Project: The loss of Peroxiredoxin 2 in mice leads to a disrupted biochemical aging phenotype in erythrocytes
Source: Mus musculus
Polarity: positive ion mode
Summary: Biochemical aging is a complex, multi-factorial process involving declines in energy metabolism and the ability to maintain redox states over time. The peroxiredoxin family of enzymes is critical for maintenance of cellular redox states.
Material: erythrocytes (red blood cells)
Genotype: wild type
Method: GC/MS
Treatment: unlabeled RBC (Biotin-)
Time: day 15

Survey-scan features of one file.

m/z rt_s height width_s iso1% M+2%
313.0 871 6.7e4 1 - -
221.3 871 6.2e4 2 - -
117.0 871 1.0e5 1 - -
251.0 871 8.9e4 5 - -
197.1 871 6.3e4 1 - -
205.2 872 1.4e5 5 - -
119.1 872 7.3e4 4 - -
339.8 872 6.5e4 1 - -
279.4 872 7.3e4 1 - -
204.3 872 1.0e5 2 - -
105.2 872 7.0e4 1 - -
266.1 873 7.4e4 3 - -
149.1 873 9.0e4 3 - -
356.1 873 6.8e4 3 - -
415.1 873 9.8e4 2 40 -
72.2 873 1.8e5 1 - -
194.2 873 7.5e4 3 - -
135.0 874 9.9e4 2 - -
326.0 874 7.0e4 4 - -
221.1 874 1.6e5 6 - -
356.3 875 6.9e4 4 - -
430.2 875 6.7e4 1 - -
431.3 875 6.5e4 3 - -
327.2 875 1.1e5 2 - -
190.4 875 6.6e4 2 - -
284.2 875 7.0e4 1 - -
176.0 876 6.8e4 2 - -
204.3 876 6.9e4 2 - -
343.3 876 9.5e4 1 - -
354.8 877 1.6e5 1 - -
145.7 877 7.5e4 3 - -
280.2 877 1.3e5 1 - -
146.1 877 9.6e4 2 - -
56.3 877 7.0e4 1 - -
195.1 877 6.5e4 1 - -
69.2 877 8.7e4 1 - -
197.2 877 6.3e4 2 - -
343.0 878 1.3e5 5 - -
67.1 878 6.3e4 1 - -
191.9 878 6.5e4 2 - -
279.4 878 7.0e4 4 - -
146.7 879 1.9e5 4 - -
77.1 879 8.2e4 1 - -
132.2 879 7.6e4 3 - -
103.1 879 7.0e4 1 - -
118.8 879 1.5e5 2 - -
134.1 879 1.3e5 2 - -
119.1 879 2.0e5 2 - -
205.2 879 1.7e5 4 - -
177.1 879 1.3e5 1 - -
340.2 879 9.4e4 3 - -
188.9 879 9.3e4 1 - -
117.1 879 8.8e4 2 - -
118.2 879 6.2e4 2 - -
328.0 880 8.4e4 1 - -
222.1 880 7.0e4 2 - -
325.0 880 1.7e5 5 - -
205.9 880 1.9e5 2 - -
326.4 880 1.2e5 1 - -
357.1 881 6.3e4 1 - -
279.9 881 7.4e4 5 - -
250.1 881 7.1e4 1 - -
428.8 882 9.7e4 3 - -
266.2 882 6.4e4 5 - -
372.7 883 3.1e5 2 - -
189.0 883 2.0e5 1 - -
371.3 883 1.3e5 2 - -
277.6 883 8.4e4 2 - -
463.8 883 8.1e4 1 - -
336.4 883 8.0e4 1 - -
62.1 883 6.1e4 2 - -
372.0 883 2.9e5 2 - -
86.2 883 2.8e5 1 - -
343.2 883 2.6e5 2 32 -
302.3 883 2.6e5 2 - -
356.2 883 1.9e5 2 - -
140.3 883 1.8e5 3 - -
222.2 883 1.7e5 2 - -
357.2 883 1.4e5 1 - -
100.2 883 1.3e5 2 - -
277.3 883 1.2e5 2 - -
344.1 883 1.1e5 3 - -
401.2 883 1.1e5 3 42 -
448.6 883 8.2e4 1 - -
236.2 883 7.8e4 2 - -
180.2 883 2.5e5 2 - -
154.2 883 2.3e5 2 - -
289.3 883 1.4e5 1 - -
279.3 883 8.2e4 4 - -
461.8 883 6.4e4 2 - -
138.2 884 3.0e5 2 - -
339.1 884 2.4e5 1 - -
366.0 884 2.3e5 2 - -
114.1 884 2.0e5 2 - -
323.4 884 1.6e5 1 - -
303.3 884 1.5e5 2 - -
351.3 884 1.5e5 2 - -
324.2 884 1.5e5 2 - -
313.9 884 1.3e5 3 - -
442.3 884 1.2e5 1 - -
455.2 884 1.2e5 1 - -
60.1 884 1.2e5 2 - -
252.3 884 1.1e5 2 - -
430.3 884 1.1e5 2 - -
350.1 884 8.1e4 1 - -
296.2 884 7.4e4 2 - -
431.1 884 7.4e4 5 - -
347.9 884 7.2e4 1 - -
425.3 884 7.1e4 1 - -
337.0 884 6.2e4 2 - -
170.2 884 3.3e5 1 - -
195.2 884 3.3e5 1 - -
211.2 884 3.3e5 1 - -
168.2 884 3.3e5 1 - -
311.3 884 3.1e5 1 - -
231.2 884 3.1e5 1 - -
232.3 884 3.0e5 2 - -
182.2 884 3.0e5 1 - -
253.2 884 2.9e5 2 - -
339.4 884 2.9e5 2 - -
54.2 884 2.9e5 1 - -
456.4 884 2.7e5 2 - -
313.3 884 2.7e5 1 - -
230.2 884 2.5e5 1 - -
365.5 884 2.5e5 2 - -
65.1 884 2.4e5 1 - -
299.3 884 2.2e5 2 - -
244.6 884 2.2e5 2 - -
345.3 884 2.1e5 1 - -
272.4 884 2.0e5 1 - -
429.2 884 1.8e5 6 - -
297.3 884 1.8e5 1 - -
184.3 884 1.7e5 2 - -
312.2 884 1.7e5 2 - -
271.3 884 1.6e5 2 - -
315.4 884 1.6e5 2 29 -
225.2 884 1.6e5 2 - -
239.2 884 1.6e5 1 - -
102.3 884 1.5e5 2 - -
287.3 884 1.5e5 1 - -
322.6 884 1.4e5 2 - -
250.2 884 1.3e5 2 - -
362.3 884 1.3e5 1 - -
242.3 884 1.3e5 2 - -
223.1 884 1.3e5 2 - -
226.2 884 1.2e5 1 - -
298.3 884 1.2e5 2 - -
244.0 884 1.2e5 1 - -
363.7 884 1.1e5 2 - -
416.5 884 1.1e5 3 39 -
87.1 884 1.0e5 2 - -
224.1 884 1.0e5 2 - -
310.3 884 9.7e4 1 - -
288.3 884 8.6e4 2 - -
268.2 884 8.3e4 1 - -
286.3 884 8.3e4 3 - -
88.0 884 7.9e4 2 - -
337.5 884 7.7e4 1 - -
349.4 884 7.4e4 1 - -
453.1 884 6.3e4 2 - -
318.2 884 6.3e4 2 - -
90.2 884 2.7e5 1 - -
300.4 884 2.4e5 2 - -
240.3 884 2.0e5 1 - -
258.3 884 1.9e5 2 - -
284.3 884 1.5e5 2 - -
210.2 884 1.5e5 2 - -
285.2 884 1.4e5 2 - -
314.5 884 1.4e5 2 - -
269.2 884 1.3e5 2 - -
338.5 884 1.1e5 2 - -
237.0 884 9.3e4 3 - -
455.7 884 8.9e4 2 - -
278.9 884 8.1e4 1 - -
309.7 884 8.1e4 3 - -
270.2 884 7.8e4 1 - -
321.7 884 7.1e4 2 - -
304.3 884 6.3e4 2 - -
387.5 884 6.2e4 2 40 -
414.9 884 6.4e4 3 - -
254.8 885 9.1e4 1 - -
204.1 886 8.8e4 2 - -
252.7 886 6.5e4 1 - -
94.5 886 8.2e4 1 - -
76.2 886 6.3e4 2 - -
106.0 886 8.9e4 2 - -
139.1 886 6.4e4 1 - -
144.6 886 6.4e4 2 - -
181.2 887 7.8e4 2 - -
339.8 887 6.3e4 2 - -
161.5 887 6.3e4 2 - -
251.2 887 1.2e5 1 - -
129.4 887 9.0e4 3 - -
164.8 887 7.0e4 1 - -
326.5 888 8.6e4 2 - -
145.0 888 6.6e4 6 - -
94.7 888 9.0e4 2 - -
340.4 889 8.6e4 3 - -
268.1 889 7.4e4 3 - -
128.6 889 8.4e4 3 - -
67.0 889 7.2e4 2 - -
176.2 889 6.6e4 3 - -
146.3 889 1.6e5 2 - -
70.7 889 6.8e4 2 - -
279.1 890 8.1e4 1 - -
266.2 890 6.3e4 2 - -
190.2 890 8.7e4 2 - -
284.1 890 7.1e4 2 - -
145.6 890 6.9e4 2 - -
222.3 891 7.9e4 1 - -
355.0 891 1.3e5 2 - -
326.2 891 1.1e5 4 - -
356.2 891 1.0e5 3 - -
329.1 891 6.3e4 2 - -
430.2 891 8.0e4 5 - -
325.3 891 7.4e4 2 - -
339.5 891 6.6e4 1 - -
324.3 891 6.2e4 3 - -
284.3 892 6.4e4 1 - -
428.7 892 6.6e4 1 - -
220.5 892 1.0e5 3 - -
103.0 892 7.9e4 3 - -
148.9 893 7.8e4 3 - -
204.2 893 6.8e4 4 - -
249.0 893 1.1e5 3 - -
219.1 893 8.4e4 4 - -
146.4 893 1.7e5 3 - -
280.1 893 1.2e5 2 - -
134.1 894 6.5e4 2 - -
415.4 894 7.0e4 1 - -
221.1 894 2.0e5 2 - -
339.7 894 6.4e4 3 - -
428.8 895 8.0e4 2 - -
266.6 895 1.5e5 2 - -
194.2 895 8.5e4 3 - -
313.1 895 8.2e4 2 - -
279.5 895 7.6e4 3 - -
354.5 895 7.3e4 1 - -
280.7 895 2.4e5 1 - -
326.8 896 1.2e5 5 - -
264.8 896 8.4e4 3 - -
251.0 896 8.4e4 2 - -
132.8 896 2.0e5 6 - -
401.0 896 8.6e4 2 - -
72.0 896 7.1e4 1 - -
339.2 896 6.2e4 3 - -
204.4 896 1.1e5 2 - -
278.2 896 7.5e4 1 - -
134.1 896 6.3e4 2 - -
145.3 896 6.3e4 2 - -
146.3 897 1.4e5 2 - -
77.1 897 6.4e4 1 - -
177.8 897 6.2e4 1 - -
72.4 897 2.9e5 4 - -
340.0 897 6.7e4 4 - -
221.3 897 1.5e5 3 - -
132.2 897 7.6e4 3 - -
268.2 897 6.5e4 2 - -
356.0 897 7.2e4 2 - -
266.1 898 9.4e4 4 - -
355.0 898 1.6e5 1 - -
133.5 898 1.4e5 2 - -
342.8 898 9.5e4 2 - -
285.1 898 8.4e4 2 - -
431.2 898 6.7e4 1 35 -
144.4 898 6.2e4 2 - -
103.2 898 8.7e4 1 - -
284.2 898 7.2e4 4 - -
59.1 898 7.1e4 3 - -
81.1 899 6.6e4 2 - -
119.0 899 1.2e5 4 - -
210.1 899 9.4e4 4 - -
145.0 899 6.4e4 2 - -
356.2 899 8.7e4 2 - -
190.3 899 7.7e4 3 - -
179.1 899 7.3e4 4 - -
93.1 899 6.8e4 2 - -
253.0 899 6.5e4 3 - -
205.8 900 2.0e5 2 - -
204.7 900 1.2e5 4 - -
96.9 900 1.0e5 3 - -
71.9 900 9.6e4 3 - -
382.5 900 6.9e4 2 33 -
343.2 900 1.9e5 2 32 -
117.1 900 1.1e5 2 - -
71.1 900 1.1e5 2 - -
129.3 900 9.6e4 3 - -
132.2 900 7.0e4 2 - -
129.0 900 1.7e5 2 - -
95.2 900 8.7e4 2 - -
295.1 900 7.9e4 3 - -
121.1 900 6.6e4 3 - -
253.3 901 6.7e4 2 - -
206.2 901 3.1e5 10 - -
325.0 901 1.7e5 21 - -
249.0 901 1.2e5 4 - -
220.4 901 1.2e5 2 - -
268.2 902 7.1e4 2 - -
431.1 902 6.5e4 3 18 -
222.1 902 6.4e4 3 - -
192.1 902 1.3e5 10 - -
146.2 902 1.0e5 2 - -
96.3 903 1.8e5 7 - -
280.2 903 1.1e5 8 - -
145.2 903 8.1e4 1 - -
461.0 903 7.6e4 1 - -
415.1 903 9.0e4 4 - -
179.2 903 6.8e4 1 - -
72.5 903 3.1e5 3 - -
266.6 903 1.3e5 2 - -
223.0 903 8.6e4 2 - -
251.1 903 7.7e4 2 - -
264.9 903 1.2e5 2 - -
115.0 903 8.3e4 6 - -
219.0 903 6.7e4 1 - -
194.1 904 6.9e4 3 - -
145.9 904 7.2e4 3 - -
356.0 904 8.9e4 3 - -
282.9 904 8.8e4 1 - -
77.1 905 9.0e4 2 - -
197.2 905 7.3e4 2 - -
71.1 905 6.4e4 5 - -
266.2 905 6.1e4 4 - -
431.1 905 6.9e4 4 - -
205.3 905 1.4e5 6 - -
354.6 905 8.0e4 2 - -
279.7 905 7.5e4 2 - -
284.9 905 6.6e4 2 - -
93.1 905 6.3e4 3 - -
165.1 906 7.6e4 1 - -
190.5 906 1.3e5 1 - -
203.9 906 6.5e4 3 - -
340.4 906 1.6e5 1 - -
416.2 906 7.2e4 1 - -
117.1 906 6.5e4 3 - -
134.0 907 7.7e4 2 - -
131.1 907 6.6e4 2 - -
267.1 907 2.2e5 5 - -
179.0 907 8.5e4 5 - -
95.1 907 7.9e4 1 - -
428.7 907 9.7e4 5 - -
268.1 908 8.0e4 1 - -
326.2 908 7.4e4 1 - -
72.3 908 2.4e5 2 - -
55.1 908 7.3e4 3 - -
145.2 908 7.0e4 3 - -
204.2 908 6.3e4 5 - -
210.1 908 9.2e4 2 - -
329.2 909 7.0e4 1 - -
266.6 909 9.7e4 2 - -
188.8 909 7.3e4 2 - -
189.3 909 7.8e4 4 - -
72.2 910 1.5e5 2 - -
134.2 910 8.4e4 3 - -
324.4 910 7.5e4 1 - -
75.4 910 7.4e4 2 - -
197.2 910 7.4e4 3 - -
313.3 910 6.5e4 1 - -
402.1 910 6.1e4 1 - -
69.1 910 6.1e4 1 - -
430.2 910 1.1e5 3 - -
220.5 910 8.9e4 2 - -
279.3 910 8.5e4 1 - -
253.1 910 7.0e4 2 - -
299.1 910 6.6e4 5 - -
205.1 910 1.8e5 3 - -
194.1 911 7.8e4 1 - -
248.8 911 6.2e4 1 - -
401.1 911 8.9e4 1 - -
325.2 911 1.3e5 3 - -
239.1 911 6.1e4 1 - -
206.1 911 2.8e5 7 - -
205.7 911 1.7e5 3 - -
148.2 912 1.2e5 4 - -
177.3 912 8.5e4 2 - -
163.1 912 8.2e4 1 - -
327.9 912 7.1e4 4 - -
195.2 912 6.1e4 4 - -
280.3 912 2.1e5 2 - -
343.3 912 1.0e5 1 - -
340.2 912 8.4e4 2 - -
356.0 912 7.9e4 3 - -
165.2 912 6.6e4 1 - -
475.2 912 9.3e4 2 - -
357.1 912 6.6e4 2 - -
179.1 913 6.8e4 2 - -
72.0 913 1.1e5 2 - -
266.5 913 9.8e4 2 - -
253.1 913 7.3e4 4 - -
269.0 913 6.9e4 4 - -
115.2 913 6.6e4 1 - -
204.7 913 1.6e5 1 - -
89.1 914 6.5e4 1 - -
77.1 914 6.3e4 8 - -
203.7 914 7.8e4 5 - -
326.1 914 9.3e4 4 - -
195.1 914 6.4e4 3 - -
268.2 915 6.6e4 2 - -
72.2 915 1.4e5 2 - -
96.4 915 1.5e5 2 - -
